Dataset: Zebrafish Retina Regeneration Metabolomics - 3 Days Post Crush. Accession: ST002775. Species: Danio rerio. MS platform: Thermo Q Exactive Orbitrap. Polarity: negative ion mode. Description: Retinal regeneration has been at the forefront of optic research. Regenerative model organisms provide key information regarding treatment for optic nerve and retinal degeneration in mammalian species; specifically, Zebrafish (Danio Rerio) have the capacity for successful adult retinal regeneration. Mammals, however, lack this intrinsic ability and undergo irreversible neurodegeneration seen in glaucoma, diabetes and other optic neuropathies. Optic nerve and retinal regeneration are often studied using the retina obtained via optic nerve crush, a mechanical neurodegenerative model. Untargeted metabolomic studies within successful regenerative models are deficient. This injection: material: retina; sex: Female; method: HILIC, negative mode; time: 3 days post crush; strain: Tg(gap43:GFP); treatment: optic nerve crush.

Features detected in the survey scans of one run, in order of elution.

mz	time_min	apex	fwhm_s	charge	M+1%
314.932	7.79	5.0e4	21	-	-
373.898	7.79	3.9e4	40	-	-
174.934	7.79	3.1e4	12	-	-
258.978	7.79	2.6e4	23	-	-
213.908	7.81	8.8e4	141	-	-
88.039	7.81	3.6e4	9	-	-
654.810	7.81	3.1e4	13	-	-
263.940	7.81	2.6e4	27	-	-
206.942	7.83	4.5e4	39	-	-
337.949	7.83	3.7e4	82	-	-
453.904	7.83	3.4e4	18	-	-
254.882	7.83	3.1e4	12	-	-
159.893	7.83	2.8e4	9	-	-
130.014	7.83	2.4e4	9	-	-
259.023	7.84	2.0e5	41	-	-
211.931	7.84	1.1e5	27	-	-
328.028	7.84	9.1e4	102	-	-
78.958	7.84	7.9e4	73	-	-
232.919	7.84	5.2e4	120	-	-
139.051	7.84	3.4e4	32	-	-
163.039	7.84	3.3e4	36	-	-
313.907	7.84	3.2e4	14	-	-
316.926	7.84	2.5e4	9	-	-
312.954	7.84	2.5e4	7	-	-
196.902	7.86	2.4e5	219	-	-
132.029	7.86	1.5e5	54	-	-
99.008	7.86	8.1e4	15	-	-
130.095	7.88	3.3e4	17	-	-
88.003	7.88	2.6e4	18	-	-
246.959	7.90	7.9e4	107	-	-
352.884	7.90	4.1e4	54	-	-
324.936	7.90	3.9e4	85	-	-
394.841	7.90	3.3e4	25	-	-
335.939	7.90	3.1e4	46	-	-
124.039	7.90	3.1e4	21	-	-
135.056	7.90	3.1e4	8	-	-
269.249	7.90	2.6e4	7	-	-
274.907	7.91	5.2e4	63	-	-
282.958	7.91	3.9e4	80	-	-
374.950	7.91	3.5e4	32	-	-
334.928	7.91	3.0e4	20	-	-
392.852	7.91	2.9e4	8	-	-
191.019	7.93	1.2e5	239	-	-
172.105	7.93	3.2e4	47	-	-
394.895	7.95	3.3e4	19	-	-
195.051	7.97	1.1e5	195	-	-
408.871	7.97	3.1e4	45	-	-
429.847	7.97	2.8e4	8	-	-
298.932	7.97	2.7e4	9	-	-
147.029	8.00	1.9e5	57	-	-
155.065	8.00	1.2e5	177	-	-
142.040	8.00	3.1e4	63	-	-
158.090	8.00	2.7e4	28	-	-
338.899	8.00	2.6e4	14	-	-
231.979	8.02	6.5e4	83	-	-
157.051	8.02	3.4e4	20	-	-
294.951	8.02	3.1e4	17	-	-
212.910	8.04	5.4e4	202	-	-
125.024	8.04	3.6e4	211	-	-
134.046	8.04	2.8e4	13	-	-
177.903	8.04	2.4e4	8	-	-
260.976	8.05	6.2e4	6	-	-
155.004	8.05	3.7e4	10	-	-
146.053	8.05	2.6e4	14	-	-
270.889	8.07	1.3e5	216	-	-
132.953	8.07	7.1e4	50	-	-
159.893	8.07	2.5e4	9	-	-
264.969	8.07	2.1e4	6	-	-
135.056	8.09	3.0e4	6	-	-
392.852	8.09	2.8e4	18	-	-
173.004	8.09	2.7e4	14	-	-
211.170	8.09	2.5e4	10	-	-
149.060	8.11	3.4e4	112	-	-
372.874	8.11	3.1e4	26	-	-
179.997	8.11	2.5e4	8	-	-
197.903	8.12	3.1e4	20	-	-
221.082	8.12	3.0e4	15	-	-
91.003	8.14	2.8e4	17	-	-
377.915	8.14	2.6e4	8	-	-
165.040	8.16	1.4e5	225	-	-
430.870	8.16	3.8e4	47	-	-
229.930	8.16	2.7e4	16	-	-
172.961	8.18	4.2e4	14	-	-
513.839	8.18	2.7e4	7	-	-
107.024	8.19	2.4e5	166	-	-
155.046	8.19	2.7e4	13	-	-
314.932	8.21	5.7e4	13	-	-
122.024	8.21	5.4e4	344	-	-
268.943	8.21	3.2e4	24	-	-
78.918	8.21	3.1e4	20	-	-
183.102	8.21	2.2e4	8	-	-
99.008	8.23	7.5e4	9	-	-
260.976	8.23	4.9e4	27	-	-
176.895	8.23	3.5e4	93	-	-
416.877	8.23	3.3e4	59	-	-
447.903	8.23	2.9e4	18	-	-
314.983	8.23	2.6e4	12	-	-
234.983	8.23	2.6e4	13	-	-
376.892	8.23	2.6e4	10	-	-
199.097	8.25	3.4e4	28	-	-
165.055	8.26	3.7e4	77	-	-
356.910	8.26	3.1e4	8	-	-
144.020	8.26	2.6e4	13	-	-
316.925	8.26	2.4e4	5	-	-
99.008	8.28	7.7e4	24	-	-
236.065	8.28	7.5e4	127	-	-
146.053	8.28	3.4e4	6	-	-
155.004	8.30	3.6e4	14	-	-
216.013	8.30	3.1e4	134	-	-
141.019	8.32	1.0e5	16	-	-
128.004	8.32	2.5e4	13	-	-
234.984	8.32	2.5e4	14	-	-
269.213	8.32	2.4e4	13	-	-
276.941	8.32	2.2e4	8	-	-
211.931	8.33	9.2e4	10	-	-
120.019	8.33	4.0e4	237	-	-
448.826	8.33	3.9e4	91	-	-
258.978	8.33	2.9e4	9	-	-
143.034	8.33	2.4e4	25	-	-
225.062	8.33	2.3e4	7	-	-
156.056	8.39	2.8e4	9	-	-
390.915	8.40	4.5e4	241	-	-
130.095	8.40	3.0e4	6	-	-
241.060	8.40	2.7e4	12	-	-
118.969	8.42	3.0e4	15	-	-
157.051	8.42	2.8e4	5	-	-
318.981	8.42	2.7e4	31	-	-
171.027	8.44	3.0e4	5	-	-
183.102	8.44	2.9e4	18	-	-
264.161	8.46	3.6e4	369	-	-
447.903	8.46	2.2e4	4	-	-
163.024	8.47	5.4e4	110	-	-
160.051	8.47	3.1e4	13	-	-
116.914	8.47	2.8e4	28	-	-
172.961	8.49	3.6e4	7	-	-
179.124	8.51	4.7e4	25	-	-
126.019	8.53	3.3e4	143	-	-
237.871	8.54	1.2e5	173	-	-
173.004	8.54	3.1e4	27	-	-
158.090	8.54	3.0e4	19	-	-
131.035	8.54	2.6e4	12	-	-
168.030	8.54	2.6e4	10	-	-
130.095	8.54	2.5e4	6	-	-
91.003	8.54	2.5e4	6	-	-
238.870	8.56	1.3e5	185	-	-
118.969	8.56	2.9e4	14	-	-
166.050	8.56	2.9e4	15	-	-
270.927	8.56	2.6e4	8	-	-
216.998	8.56	2.1e4	9	-	-
147.029	8.59	1.8e5	92	-	-
260.976	8.59	3.9e4	13	-	-
213.015	8.59	3.4e4	16	-	-
373.898	8.59	3.2e4	28	-	-
452.873	8.59	3.1e4	20	-	-
121.943	8.59	2.9e4	27	-	-
336.910	8.61	3.0e4	46	-	-
179.997	8.61	2.6e4	17	-	-
162.893	8.63	6.9e4	159	-	-
312.850	8.63	3.7e4	108	-	-
205.160	8.63	3.3e4	20	-	-
278.931	8.65	2.6e4	21	-	-
158.892	8.66	3.0e4	34	-	-
410.828	8.66	2.6e4	16	-	-
247.171	8.66	2.3e4	8	-	-
186.158	8.68	3.5e4	112	-	-
164.895	8.68	3.2e4	177	-	-
473.284	8.68	3.0e4	18	-	-
88.987	8.68	2.6e4	12	-	-
269.249	8.68	2.3e4	19	-	-
156.894	8.70	4.1e4	177	-	-
191.092	8.70	3.6e4	220	-	-
234.872	8.72	1.1e5	176	-	-
145.098	8.72	3.7e4	20	-	-
340.968	8.72	2.1e4	6	-	-
143.034	8.73	3.6e4	22	-	-
321.066	8.73	3.2e4	39	-	-
314.932	8.75	6.4e4	30	-	-
237.953	8.75	5.8e4	43	-	-
183.934	8.75	4.7e4	94	-	-
176.895	8.75	3.2e4	9	-	-
211.931	8.77	8.1e4	82	-	-
90.009	8.77	5.1e4	278	-	-
170.090	8.77	3.7e4	180	-	-
254.882	8.77	3.1e4	9	-	-
144.020	8.77	3.0e4	9	-	-
374.950	8.77	2.8e4	25	-	-
88.039	8.79	2.2e4	7	-	-
159.893	8.80	4.7e4	52	-	-
453.904	8.80	4.3e4	116	-	-
146.053	8.80	3.5e4	63	-	-
134.046	8.80	3.5e4	22	-	-
177.903	8.80	2.6e4	9	-	-
209.004	8.80	2.6e4	28	-	-
270.927	8.80	2.5e4	7	-	-
116.021	8.80	2.2e4	9	-	-
260.976	8.82	3.6e4	8	-	-
611.146	8.86	6.3e4	13	-	-
305.571	8.86	3.0e4	6	-	-
234.914	8.86	2.8e4	13	-	-
305.069	8.87	1.8e5	14	-	-
172.961	8.87	3.6e4	21	-	-
171.027	8.87	2.7e4	21	-	-
327.051	8.89	4.1e4	12	-	-
260.976	8.89	3.2e4	6	-	-
633.128	8.89	3.0e4	8	-	-
176.895	8.89	2.6e4	7	-	-
205.160	8.89	2.5e4	8	-	-
314.983	8.89	2.1e4	12	-	-
138.030	8.89	2.1e4	12	-	-
463.013	8.89	2.0e4	4	-	-
132.953	8.91	4.4e4	13	-	-
162.067	8.91	3.4e4	146	-	-
109.999	8.91	3.0e4	26	-	-
152.043	8.91	2.3e4	8	-	-
159.067	8.91	2.3e4	5	-	-
131.035	8.93	3.1e4	17	-	-
373.898	8.93	3.0e4	19	-	-
251.149	8.93	2.3e4	15	-	-
164.046	8.93	2.3e4	13	-	-
132.953	8.96	5.1e4	14	-	-
316.848	8.96	3.8e4	104	-	-
260.976	8.96	3.3e4	6	-	-
172.953	8.96	3.1e4	6	-	-
208.098	8.96	2.7e4	8	-	-
342.045	8.98	1.0e5	85	-	-
172.105	9.00	3.5e4	42	-	-
163.039	9.00	2.8e4	55	-	-
190.986	9.00	2.0e4	9	-	-
209.030	9.01	5.3e4	229	-	-
463.013	9.01	2.8e4	6	-	-
225.062	9.01	2.6e4	16	-	-
174.992	9.01	2.4e4	21	-	-
221.182	9.03	3.2e4	20	-	-
168.030	9.03	2.5e4	9	-	-
375.895	9.05	3.0e4	34	-	-
408.871	9.05	2.4e4	13	-	-
239.872	9.07	8.2e4	168	-	-
379.084	9.07	3.1e4	9	-	-
320.063	9.08	2.3e5	103	-	-
141.019	9.08	9.4e4	16	-	-
177.903	9.08	2.6e4	23	-	-
371.923	9.08	2.4e4	8	-	-
91.003	9.08	2.1e4	9	-	-
94.029	9.08	2.0e4	9	-	-
254.949	9.10	5.3e4	26	-	-
315.849	9.10	3.7e4	139	-	-
160.051	9.10	3.1e4	57	-	-
236.871	9.12	7.1e4	174	-	-
283.029	9.12	5.0e4	50	-	-
236.992	9.12	4.5e4	35	-	-
183.102	9.12	2.5e4	34	-	-
176.895	9.12	2.3e4	8	-	-
74.032	9.12	2.1e4	6	-	-
141.019	9.14	1.0e5	14	-	-
116.930	9.14	9.5e4	15	-	-
135.019	9.14	3.7e4	85	-	-
372.899	9.14	2.9e4	51	-	-
269.249	9.14	2.7e4	9	-	-
88.987	9.14	2.3e4	6	-	-
202.029	9.15	3.5e4	73	-	-
160.892	9.17	5.6e4	131	-	-
400.978	9.17	2.8e4	9	-	-
211.170	9.17	2.4e4	21	-	-
234.983	9.17	2.2e4	22	-	-
426.844	9.19	2.3e4	13	-	-
300.010	9.21	2.9e4	9	-	-
158.892	9.21	2.7e4	8	-	-
260.976	9.22	3.4e4	12	-	-
179.997	9.22	2.4e4	7	-	-
222.956	9.22	2.2e4	5	-	-
332.851	9.24	2.5e4	10	-	-
173.004	9.24	1.9e4	7	-	-
110.024	9.26	7.0e4	378	-	-
172.953	9.26	3.2e4	46	-	-
302.052	9.28	5.6e4	74	-	-
142.040	9.28	4.2e4	173	-	-
153.030	9.28	3.4e4	189	-	-
156.056	9.28	3.2e4	29	-	-
430.870	9.28	3.1e4	63	-	-
122.043	9.28	2.5e4	12	-	-
290.906	9.29	2.5e4	14	-	-
490.874	9.29	2.3e4	17	-	-
473.284	9.31	3.2e4	140	-	-
176.895	9.31	2.2e4	12	-	-
201.113	9.31	2.2e4	12	-	-
122.035	9.33	1.8e5	284	-	-
426.023	9.33	2.3e4	7	-	-
154.998	9.35	3.2e4	70	-	-
104.024	9.36	2.4e5	75	-	-
132.953	9.36	5.9e4	22	-	-
136.862	9.36	3.8e4	176	-	-
143.034	9.36	2.9e4	21	-	-
221.182	9.36	2.7e4	18	-	-
242.873	9.38	7.4e4	165	-	-
321.066	9.40	3.3e4	25	-	-
78.918	9.40	2.4e4	20	-	-
400.978	9.40	2.3e4	10	-	-
294.180	9.41	3.7e4	60	-	-
155.046	9.41	3.3e4	166	-	-
387.027	9.41	2.9e4	24	-	-
74.032	9.41	2.3e4	9	-	-
275.881	9.45	2.8e4	23	-	-
375.895	9.45	2.1e4	6	-	-
171.027	9.47	2.8e4	38	-	-
158.035	9.47	2.1e4	16	-	-
147.056	9.48	2.4e4	6	-	-
269.213	9.48	2.1e4	7	-	-
490.874	9.50	2.5e4	10	-	-
235.968	9.50	2.4e4	26	-	-
80.916	9.52	2.9e4	39	-	-
254.962	9.54	1.2e5	9	-	-
248.151	9.55	2.3e4	12	-	-
243.084	9.57	5.3e4	182	-	-
272.941	9.57	2.8e4	47	-	-
260.976	9.59	3.1e4	12	-	-
217.008	9.61	2.7e4	35	-	-
427.842	9.61	2.2e4	16	-	-
233.983	9.62	2.4e4	8	-	-
240.970	9.64	2.1e5	82	-	-
221.182	9.64	3.1e4	12	-	-
109.999	9.64	2.7e4	5	-	-
134.024	9.64	2.4e4	21	-	-
111.044	9.64	2.3e4	8	-	-
338.989	9.66	8.2e4	82	-	-
237.978	9.66	5.8e4	144	-	-
146.053	9.66	3.1e4	69	-	-
225.062	9.66	2.8e4	36	-	-
412.897	9.68	2.8e4	67	-	-
221.082	9.68	2.4e4	28	-	-
276.937	9.69	4.2e4	72	-	-
139.014	9.69	3.5e4	4	-	-
91.003	9.69	2.6e4	13	-	-
360.972	9.69	2.4e4	26	-	-
449.899	9.69	2.3e4	20	-	-
145.051	9.69	2.3e4	10	-	-
229.930	9.71	4.3e4	146	-	-
161.893	9.71	3.4e4	112	-	-
168.030	9.71	2.4e4	26	-	-
448.847	9.71	2.2e4	9	-	-
481.984	9.73	2.6e4	4	-	-
251.149	9.73	2.6e4	8	-	-
244.966	9.75	8.1e4	69	-	-
191.984	9.75	6.0e4	121	-	-
104.024	9.76	2.3e5	32	-	-
141.013	9.76	1.4e5	37	-	-
160.051	9.76	3.4e4	93	-	-
154.997	9.76	2.8e4	43	-	-
127.996	9.76	2.6e4	41	-	-
295.921	9.76	2.3e4	14	-	-
151.051	9.76	2.1e4	8	-	-
140.011	9.78	1.1e5	183	-	-
147.029	9.78	7.9e4	12	-	-
270.899	9.78	2.7e4	32	-	-
272.944	9.78	2.4e4	21	-	-
168.986	9.78	2.2e4	12	-	-
248.151	9.78	2.0e4	8	-	-
176.950	9.80	2.2e4	10	-	-
300.010	9.82	5.1e4	24	-	-
217.008	9.82	4.6e4	6	-	-
156.056	9.82	3.1e4	93	-	-
186.158	9.82	2.9e4	25	-	-
134.046	9.82	2.8e4	64	-	-
163.003	9.82	2.1e4	5	-	-
164.046	9.82	2.0e4	6	-	-
118.040	9.83	1.8e5	380	-	-
242.967	9.83	1.1e5	82	-	-
174.992	9.83	5.4e4	18	-	-
158.072	9.83	2.4e4	9	-	-
352.930	9.85	9.0e4	46	-	-
429.931	9.85	5.9e4	22	-	-
276.941	9.85	3.6e4	20	-	-
474.969	9.85	2.8e4	25	-	-
374.993	9.87	2.3e5	10	1	12
381.010	9.87	1.5e5	25	-	-
393.964	9.87	1.5e5	19	-	-
270.927	9.87	4.8e4	17	-	-
434.933	9.87	3.7e4	86	-	-
330.948	9.87	3.6e4	30	-	-
408.871	9.87	3.2e4	26	-	-
330.894	9.87	3.1e4	50	-	-
412.951	9.87	3.0e4	15	-	-
490.874	9.87	2.9e4	16	-	-
192.958	9.87	2.8e4	16	-	-
472.918	9.87	2.7e4	8	-	-
447.887	9.87	2.5e4	15	-	-
366.994	9.87	2.2e4	8	-	-
392.966	9.89	1.1e5	25	-	-
456.997	9.89	9.2e4	12	-	-
216.999	9.89	5.7e4	9	-	-
539.000	9.89	4.2e4	7	-	-
143.034	9.89	2.3e4	14	-	-
147.056	9.89	1.9e4	12	-	-
220.996	9.90	2.0e5	31	-	-
218.999	9.90	6.9e4	17	-	-
394.961	9.90	4.9e4	18	-	-
510.936	9.90	3.3e4	25	-	-
219.978	9.90	3.0e4	10	-	-
88.039	9.90	2.0e4	18	-	-
511.934	9.92	6.7e4	46	-	-
284.991	9.92	5.4e4	25	-	-
